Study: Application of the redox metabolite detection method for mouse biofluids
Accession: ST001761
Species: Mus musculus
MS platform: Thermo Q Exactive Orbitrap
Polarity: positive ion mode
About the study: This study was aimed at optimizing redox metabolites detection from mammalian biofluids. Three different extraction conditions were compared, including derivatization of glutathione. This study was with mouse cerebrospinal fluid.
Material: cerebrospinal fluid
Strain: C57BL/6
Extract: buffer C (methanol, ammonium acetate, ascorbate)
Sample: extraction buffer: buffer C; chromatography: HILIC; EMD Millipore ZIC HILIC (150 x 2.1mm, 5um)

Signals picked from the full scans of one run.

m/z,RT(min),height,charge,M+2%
528.778,20.50,1.9e4,-,-
420.751,20.52,4.3e4,-,-
98.984,20.52,3.4e4,-,-
398.769,20.52,2.5e4,-,-
198.923,20.55,3.2e4,-,-
314.787,20.55,3.1e4,-,-
153.066,20.55,2.1e4,-,-
354.779,20.57,4.8e4,-,-
300.811,20.57,4.6e4,-,-
382.795,20.57,4.0e4,-,-
172.919,20.57,3.7e4,-,-
340.804,20.57,3.2e4,-,-
438.752,20.57,2.3e4,-,-
274.858,20.57,2.3e4,-,-
216.868,20.60,1.4e5,-,-
338.805,20.60,1.1e5,-,-
238.891,20.60,3.7e4,-,-
218.866,20.60,3.4e4,-,-
218.891,20.60,3.3e4,-,-
250.843,20.60,3.2e4,-,-
96.928,20.60,3.1e4,-,-
260.857,20.60,2.9e4,-,-
232.841,20.60,2.5e4,-,-
99.055,20.60,2.4e4,-,-
360.813,20.60,2.0e4,-,-
406.775,20.60,1.9e4,-,-
276.831,20.60,1.9e4,-,-
404.777,20.63,6.0e4,-,-
356.806,20.63,3.3e4,-,-
332.788,20.63,2.3e4,-,-
225.196,20.63,2.2e4,-,-
289.934,20.63,1.9e4,-,-
243.980,20.65,6.0e4,-,-
258.884,20.65,3.1e4,-,-
372.781,20.65,2.3e4,-,-
194.877,20.68,4.4e4,-,-
232.040,20.68,3.8e4,-,-
328.873,20.68,3.4e4,-,-
234.870,20.70,6.3e4,-,-
250.897,20.70,2.5e4,-,-
354.825,20.70,2.2e4,-,-
152.118,20.70,1.9e4,-,-
137.980,20.78,1.8e4,-,-
208.181,20.80,2.0e4,-,-
